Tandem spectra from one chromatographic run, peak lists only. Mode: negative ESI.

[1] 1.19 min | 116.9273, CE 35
high (40-100%): 116.9274
mid (10-40%): 99.9246
low (0-10%): 73.0282 / 90.0085

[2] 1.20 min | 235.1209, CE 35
high (40-100%): 235.1210
mid (10-40%): 177.0912 / 218.0942
low (0-10%): 190.0991 / 203.0707 / 207.1387 / 216.1022 / 217.0866 / 217.1104 / 220.0975 / 220.1335 / 220.1466

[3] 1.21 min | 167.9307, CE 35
high (40-100%): 61.9871 / 82.9529
mid (10-40%): 81.9519

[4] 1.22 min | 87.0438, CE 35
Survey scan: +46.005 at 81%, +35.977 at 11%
high (40-100%): 87.0439
low (0-10%): 58.0441 / 83.8709

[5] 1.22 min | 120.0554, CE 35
high (40-100%): 120.0556
low (0-10%): 61.9631 / 61.9871 / 65.0132 / 66.0880 / 75.0565 / 75.0590 / 79.0289

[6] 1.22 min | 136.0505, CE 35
high (40-100%): 63.9612 / 65.9973 / 118.0398 / 136.0506
mid (10-40%): 51.0285 / 59.0076 / 65.0133 / 71.9525 / 94.0399

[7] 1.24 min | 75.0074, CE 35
high (40-100%): 75.0075
mid (10-40%): 59.9661
low (0-10%): 62.4054 / 63.6910 / 66.3170 / 69.0733 / 69.2250 / 72.9920 / 73.2939

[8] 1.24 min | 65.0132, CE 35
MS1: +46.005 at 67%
high (40-100%): 65.0133
low (0-10%): 63.9612 / 64.0055 / 64.9690

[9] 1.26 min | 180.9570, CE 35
high (40-100%): 74.9926 / 140.9645
mid (10-40%): 158.9751
low (0-10%): 74.9608 / 80.9156 / 82.9530 / 180.9574

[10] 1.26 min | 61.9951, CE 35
high (40-100%): 61.9871 / 61.9952
low (0-10%): 60.9919

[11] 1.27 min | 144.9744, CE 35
high (40-100%): 118.0399
mid (10-40%): 77.0133
low (0-10%): 64.0633 / 70.0087 / 76.0775 / 100.9248 / 127.0527

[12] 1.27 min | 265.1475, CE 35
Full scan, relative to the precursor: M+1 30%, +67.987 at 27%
high (40-100%): 96.9589 / 265.1470
mid (10-40%): 78.9578 / 181.0630
low (0-10%): 224.9061

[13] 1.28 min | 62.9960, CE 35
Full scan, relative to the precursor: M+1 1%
high (40-100%): 62.9961
low (0-10%): 60.9919

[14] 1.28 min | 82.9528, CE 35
high (40-100%): 82.9529
low (0-10%): 66.9580

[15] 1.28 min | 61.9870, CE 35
high (40-100%): 61.9871 / 61.9952
low (0-10%): 60.9919

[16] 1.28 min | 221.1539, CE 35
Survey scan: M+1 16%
high (40-100%): 221.1543
low (0-10%): 56.9946 / 68.9462 / 71.0490 / 80.9025 / 121.0286 / 127.0754 / 164.0841 / 206.1261

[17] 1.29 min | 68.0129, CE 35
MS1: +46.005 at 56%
high (40-100%): 50.0024 / 68.0130
low (0-10%): 55.1595 / 65.9973

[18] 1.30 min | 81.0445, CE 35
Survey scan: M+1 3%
high (40-100%): 81.0445
mid (10-40%): 65.0133
low (0-10%): 64.0180

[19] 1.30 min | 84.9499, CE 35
high (40-100%): 84.9499
low (0-10%): 68.9551

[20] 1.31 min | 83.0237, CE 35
high (40-100%): 66.9580 / 83.0238

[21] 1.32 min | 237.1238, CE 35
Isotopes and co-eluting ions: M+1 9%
high (40-100%): 237.1242
low (0-10%): 56.9277 / 89.0416 / 96.9588 / 140.8716 / 141.1656 / 150.1279 / 179.1072 / 179.1167 / 193.1340 / 210.0779

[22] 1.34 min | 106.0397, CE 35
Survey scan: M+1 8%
high (40-100%): 106.0399
mid (10-40%): 64.0180 / 65.0133
low (0-10%): 59.9953 / 79.0289

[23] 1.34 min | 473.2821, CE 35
high (40-100%): 473.2825
low (0-10%): 69.0620 / 112.0579 / 123.9148 / 173.0567 / 202.0235 / 205.1591 / 302.0145 / 416.8409 / 457.2516

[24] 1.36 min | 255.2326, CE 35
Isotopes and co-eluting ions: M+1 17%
high (40-100%): 255.2328
low (0-10%): 255.0696

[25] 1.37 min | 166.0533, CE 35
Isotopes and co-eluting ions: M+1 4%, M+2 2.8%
high (40-100%): 79.9561 / 166.0535
low (0-10%): 80.9639

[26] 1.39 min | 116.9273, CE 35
high (40-100%): 116.9273
mid (10-40%): 99.9245
low (0-10%): 73.0282 / 90.0085

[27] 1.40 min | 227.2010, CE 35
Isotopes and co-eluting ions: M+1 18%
high (40-100%): 227.2012
low (0-10%): 57.0333 / 119.0852 / 121.1010 / 156.0117 / 157.0147 / 173.1328 / 218.7439 / 218.7562

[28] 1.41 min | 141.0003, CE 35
high (40-100%): 74.9926
mid (10-40%): 63.9612 / 141.0006
low (0-10%): 67.9758 / 82.9529 / 93.0334 / 112.0063

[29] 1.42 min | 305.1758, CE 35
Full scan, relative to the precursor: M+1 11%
high (40-100%): 97.0282 / 305.1758
mid (10-40%): 59.0126 / 69.0333 / 71.0490 / 95.0490 / 97.0646 / 109.0647 / 119.0853 / 135.0806 / 137.0960 / 189.1281 / 243.1757 / 287.1653

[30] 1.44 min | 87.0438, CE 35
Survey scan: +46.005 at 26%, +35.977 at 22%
high (40-100%): 87.0439
low (0-10%): 68.9670 / 68.9906

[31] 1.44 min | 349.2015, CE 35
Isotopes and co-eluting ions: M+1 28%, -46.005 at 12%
high (40-100%): 59.0126 / 349.2019
mid (10-40%): 69.0334 / 71.0490 / 83.0490 / 95.0491 / 97.0284 / 97.0647 / 109.0646 / 149.0962 / 155.0706 / 167.1070 / 305.2121 / 331.1919

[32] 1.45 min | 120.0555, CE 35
high (40-100%): 120.0556
low (0-10%): 63.9712 / 65.9973 / 79.0289 / 79.9560 / 117.1031

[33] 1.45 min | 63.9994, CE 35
high (40-100%): 63.9914 / 63.9994
low (0-10%): 63.9613

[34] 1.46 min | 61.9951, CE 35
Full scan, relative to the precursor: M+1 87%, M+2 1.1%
high (40-100%): 61.9871 / 61.9952
low (0-10%): 60.9919

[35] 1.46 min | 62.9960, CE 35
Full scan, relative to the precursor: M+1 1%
high (40-100%): 62.9961

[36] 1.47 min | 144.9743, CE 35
high (40-100%): 118.0399
low (0-10%): 64.0180 / 65.0133 / 137.9596

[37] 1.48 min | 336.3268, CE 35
high (40-100%): 336.3274
low (0-10%): 58.0286 / 59.0125 / 79.9560 / 80.9640 / 96.9588 / 143.0947 / 223.0496 / 276.9958 / 297.0028 / 309.3068 / 317.0081 / 318.2155 / 319.2285

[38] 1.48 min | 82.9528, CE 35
high (40-100%): 82.9529
low (0-10%): 66.9580

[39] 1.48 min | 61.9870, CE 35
high (40-100%): 61.9872 / 61.9952
low (0-10%): 60.9919

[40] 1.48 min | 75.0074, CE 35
high (40-100%): 75.0075
mid (10-40%): 59.9660
low (0-10%): 54.3393 / 55.5441 / 56.4382 / 58.2598 / 72.9918

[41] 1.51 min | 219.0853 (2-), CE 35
high (40-100%): 79.9561 / 96.9589
mid (10-40%): 59.0126 / 97.0283 / 176.9855 / 219.0855
low (0-10%): 71.0490 / 80.9639 / 106.0413 / 121.1012 / 175.1119 / 175.1485 / 216.7427

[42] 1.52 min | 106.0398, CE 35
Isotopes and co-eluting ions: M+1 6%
high (40-100%): 106.0398
mid (10-40%): 64.0180 / 65.0133
low (0-10%): 59.9953 / 79.0289

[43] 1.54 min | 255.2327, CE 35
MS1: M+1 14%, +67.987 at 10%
high (40-100%): 255.2328
low (0-10%): 213.1493

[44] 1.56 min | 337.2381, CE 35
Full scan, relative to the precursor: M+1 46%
high (40-100%): 319.2278
mid (10-40%): 337.2387
low (0-10%): 79.9560 / 297.0019 / 317.0087

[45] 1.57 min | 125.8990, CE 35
high (40-100%): 125.8988
low (0-10%): 50.1596 / 55.0170 / 61.7979 / 68.9662 / 101.5497 / 123.6355

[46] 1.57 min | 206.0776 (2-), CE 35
high (40-100%): 79.9561 / 96.9589
mid (10-40%): 97.0283 / 166.0535 / 176.9855
low (0-10%): 80.9639 / 95.9511 / 148.9904 / 206.0780

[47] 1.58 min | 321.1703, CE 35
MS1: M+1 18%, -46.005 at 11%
high (40-100%): 59.0126 / 95.0490 / 321.1706
mid (10-40%): 57.0334 / 69.0334 / 71.0490 / 83.0489 / 84.0205 / 97.0646 / 109.0646 / 113.0597 / 123.0805 / 169.0862 / 303.1602

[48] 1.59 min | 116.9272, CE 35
high (40-100%): 116.9273
mid (10-40%): 99.9245
low (0-10%): 73.0283 / 90.0086

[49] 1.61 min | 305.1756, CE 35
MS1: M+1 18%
high (40-100%): 71.0490 / 97.0283 / 97.0647 / 135.0805 / 189.1279 / 243.1752 / 287.1652 / 305.1758
mid (10-40%): 69.0333 / 83.0490 / 109.0647 / 137.0961 / 233.1180 / 249.1494

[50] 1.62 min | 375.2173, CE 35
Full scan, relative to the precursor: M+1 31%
high (40-100%): 83.0490 / 109.0647 / 375.2176
mid (10-40%): 59.0126 / 69.0334 / 71.0489 / 81.0333 / 95.0491 / 97.0282 / 97.0646 / 121.0648 / 123.0804 / 193.1233 / 219.1382

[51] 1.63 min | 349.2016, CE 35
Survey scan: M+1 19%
high (40-100%): 59.0126 / 349.2021
mid (10-40%): 69.0333 / 83.0490 / 95.0490 / 97.0282 / 109.0647 / 115.0389 / 123.0804 / 149.0962 / 167.1070 / 193.1227 / 269.1914 / 331.1916

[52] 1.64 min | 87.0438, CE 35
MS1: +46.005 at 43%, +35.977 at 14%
high (40-100%): 87.0439
low (0-10%): 60.0056 / 60.0761

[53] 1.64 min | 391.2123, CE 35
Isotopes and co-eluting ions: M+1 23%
high (40-100%): 83.0490 / 109.0646 / 391.2129
mid (10-40%): 57.0334 / 59.0127 / 69.0334 / 71.0491 / 81.0334 / 95.0490 / 97.0281 / 101.0231 / 123.0805 / 135.0805 / 219.7852

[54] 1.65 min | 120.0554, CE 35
high (40-100%): 120.0555
low (0-10%): 61.9590 / 65.9972 / 76.9229 / 79.0289 / 82.8874 / 93.9955 / 100.0696 / 107.8675

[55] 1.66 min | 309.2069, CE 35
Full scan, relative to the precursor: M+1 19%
high (40-100%): 291.1965 / 309.2072
mid (10-40%): 171.1019
low (0-10%): 97.0282 / 137.0960 / 197.1180 / 247.2071 / 251.1654

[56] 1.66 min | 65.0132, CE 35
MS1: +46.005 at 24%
high (40-100%): 65.0133
low (0-10%): 64.0055 / 64.9690

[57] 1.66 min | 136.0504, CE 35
high (40-100%): 106.0400 / 136.0509
mid (10-40%): 63.9612 / 65.0133 / 68.9984 / 71.9344 / 71.9950 / 72.0178 / 118.0399 / 128.1323 / 133.8925

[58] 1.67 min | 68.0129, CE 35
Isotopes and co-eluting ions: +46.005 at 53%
high (40-100%): 68.0129
mid (10-40%): 50.0024
low (0-10%): 52.8475 / 55.4054 / 56.3830 / 57.2936 / 58.1395 / 65.9973 / 66.1868

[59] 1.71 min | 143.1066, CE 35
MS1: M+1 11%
high (40-100%): 143.1067
low (0-10%): 68.9596 / 76.9901 / 99.9245 / 101.0707 / 124.1320

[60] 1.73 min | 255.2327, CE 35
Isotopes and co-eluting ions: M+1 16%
high (40-100%): 255.2328
low (0-10%): 255.0693 / 255.1619

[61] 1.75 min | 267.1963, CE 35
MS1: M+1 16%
high (40-100%): 267.1965
mid (10-40%): 249.1859
low (0-10%): 57.0333 / 59.0125 / 83.0489 / 85.0644 / 123.0802 / 127.1117 / 137.0961 / 171.1019 / 195.1384 / 223.1701 / 223.2061 / 249.1492

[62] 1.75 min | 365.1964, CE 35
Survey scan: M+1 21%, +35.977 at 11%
high (40-100%): 59.0126 / 83.0490 / 109.0646 / 113.0596 / 365.1966
mid (10-40%): 69.0333 / 95.0490 / 97.0282 / 111.0439 / 115.0389 / 127.0752 / 135.0805 / 157.0498 / 167.0315

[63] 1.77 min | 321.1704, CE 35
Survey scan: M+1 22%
high (40-100%): 69.0333 / 71.0126 / 83.0490 / 95.0489 / 109.0647 / 123.0439 / 123.0802 / 321.1709
mid (10-40%): 59.0126 / 71.0490 / 97.0647 / 135.0803 / 139.0755 / 303.1605

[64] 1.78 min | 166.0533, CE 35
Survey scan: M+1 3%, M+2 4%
high (40-100%): 79.9561 / 166.0535
low (0-10%): 80.9639

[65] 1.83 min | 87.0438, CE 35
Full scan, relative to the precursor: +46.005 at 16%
high (40-100%): 87.0439
low (0-10%): 67.0760 / 70.0009 / 72.0613

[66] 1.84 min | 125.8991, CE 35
high (40-100%): 125.8987
low (0-10%): 69.0959 / 85.0875 / 112.0783

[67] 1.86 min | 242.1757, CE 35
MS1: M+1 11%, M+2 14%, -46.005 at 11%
high (40-100%): 242.1758
mid (10-40%): 181.1590 / 225.1491
low (0-10%): 79.9561 / 198.1857 / 224.1652

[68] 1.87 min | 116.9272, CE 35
high (40-100%): 116.9273
mid (10-40%): 99.9245
low (0-10%): 57.0333 / 73.0282 / 90.0084

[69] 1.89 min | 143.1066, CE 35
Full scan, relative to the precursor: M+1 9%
high (40-100%): 143.1068
low (0-10%): 55.0432 / 63.0696 / 65.9287 / 69.0631 / 72.0887 / 76.9902 / 78.9748 / 99.9245 / 116.0242

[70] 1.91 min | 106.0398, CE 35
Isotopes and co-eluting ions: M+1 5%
high (40-100%): 106.0398
mid (10-40%): 64.0180 / 65.0133
low (0-10%): 59.9953 / 79.0289

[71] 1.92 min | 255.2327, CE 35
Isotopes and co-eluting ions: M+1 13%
high (40-100%): 255.2329
low (0-10%): 255.0335 / 255.1607

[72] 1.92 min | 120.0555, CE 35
high (40-100%): 120.0555
low (0-10%): 57.9064 / 65.0132 / 65.9972 / 66.0072 / 66.0759 / 70.9053 / 79.0289 / 93.0333

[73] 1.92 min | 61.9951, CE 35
high (40-100%): 61.9871 / 61.9952
low (0-10%): 60.9919

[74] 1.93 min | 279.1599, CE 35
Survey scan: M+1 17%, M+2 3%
high (40-100%): 83.0490 / 105.0545 / 279.1602
mid (10-40%): 59.0126 / 69.0333 / 97.0283 / 109.0647 / 123.0804 / 141.0910 / 143.0702 / 169.0860 / 209.1177 / 217.1593 / 261.1495

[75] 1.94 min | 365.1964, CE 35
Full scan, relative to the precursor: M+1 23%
high (40-100%): 59.0126 / 109.0647 / 115.0389 / 365.1967
mid (10-40%): 69.0334 / 83.0490 / 95.0490 / 97.0283 / 111.0439 / 113.0596 / 121.0648 / 145.0497 / 329.1763 / 347.1869

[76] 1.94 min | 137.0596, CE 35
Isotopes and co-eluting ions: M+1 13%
high (40-100%): 65.9974 / 93.0334 / 137.0598
mid (10-40%): 65.9635 / 67.0290 / 67.0702 / 108.0206 / 114.0500

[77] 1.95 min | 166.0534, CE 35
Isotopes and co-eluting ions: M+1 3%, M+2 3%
high (40-100%): 79.9561 / 166.0534
low (0-10%): 80.9639

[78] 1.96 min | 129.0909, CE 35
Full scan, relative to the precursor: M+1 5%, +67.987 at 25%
high (40-100%): 129.0910
low (0-10%): 71.9712

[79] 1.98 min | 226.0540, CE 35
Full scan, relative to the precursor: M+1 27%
high (40-100%): 57.0334 / 156.0115 / 226.0538
mid (10-40%): 141.0006 / 216.8280
low (0-10%): 55.9826 / 92.0494 / 93.0333 / 146.0531 / 198.1858

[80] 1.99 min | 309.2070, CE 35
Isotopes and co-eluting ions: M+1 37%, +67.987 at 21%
high (40-100%): 291.1965 / 309.2073
low (0-10%): 59.0126 / 71.0490 / 83.0491 / 95.0491 / 96.9589 / 97.0283 / 111.0436 / 171.1020 / 185.0271 / 226.9349 / 247.2070 / 251.1650

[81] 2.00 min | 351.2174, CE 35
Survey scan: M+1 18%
high (40-100%): 351.2176
mid (10-40%): 85.0282 / 127.0753 / 167.1069
low (0-10%): 57.0333 / 59.0126 / 69.0333 / 71.0126 / 97.0282 / 97.0646 / 109.0647 / 115.0388 / 207.1384 / 333.2072

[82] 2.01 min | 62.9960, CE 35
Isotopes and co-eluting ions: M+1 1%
high (40-100%): 62.9961
low (0-10%): 60.9919

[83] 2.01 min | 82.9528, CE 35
high (40-100%): 82.9529
low (0-10%): 66.9580 / 81.0334

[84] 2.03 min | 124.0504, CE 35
high (40-100%): 82.0286 / 82.0396 / 124.0506
mid (10-40%): 65.0771 / 102.9058

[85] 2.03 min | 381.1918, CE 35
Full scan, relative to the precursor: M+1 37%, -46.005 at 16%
high (40-100%): 59.0125 / 81.0333 / 83.0490 / 109.0646 / 111.0438 / 149.0962 / 381.1913
mid (10-40%): 95.0489 / 97.0281 / 113.0596 / 115.0387 / 121.0647 / 145.0497 / 151.0754

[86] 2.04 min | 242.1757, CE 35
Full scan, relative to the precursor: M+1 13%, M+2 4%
high (40-100%): 242.1760
mid (10-40%): 181.1591 / 225.1492
low (0-10%): 198.1859 / 224.1652

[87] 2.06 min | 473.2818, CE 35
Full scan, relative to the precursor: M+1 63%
high (40-100%): 473.2824
low (0-10%): 79.9559 / 108.8939 / 115.8421 / 185.0267 / 198.7968 / 205.1592 / 275.9309 / 337.8535 / 349.9718 / 443.2332 / 457.2510

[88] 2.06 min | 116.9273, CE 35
high (40-100%): 116.9274
mid (10-40%): 99.9246

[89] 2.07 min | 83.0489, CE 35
high (40-100%): 81.0333 / 83.0490
mid (10-40%): 66.9580

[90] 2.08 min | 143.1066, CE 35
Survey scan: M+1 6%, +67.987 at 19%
high (40-100%): 143.1067
mid (10-40%): 99.9246
low (0-10%): 53.0743 / 72.9136 / 76.9901 / 137.9772

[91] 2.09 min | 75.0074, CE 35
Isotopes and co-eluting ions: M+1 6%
high (40-100%): 75.0075
mid (10-40%): 59.9660
low (0-10%): 53.6304 / 66.1726 / 66.5470 / 69.0299 / 72.0104

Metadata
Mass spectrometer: Q Exactive
Treatment: 13C7,15N-labelled homarine
Setting: Puget Sound seawater, 8 m depth, summer
Time: 48 hours
Latitude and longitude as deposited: 48.15 N, 123.01 W
Dose: 90 nM
Material: marine particulate matter on filter
Method: HILIC negative mode DDA
Project: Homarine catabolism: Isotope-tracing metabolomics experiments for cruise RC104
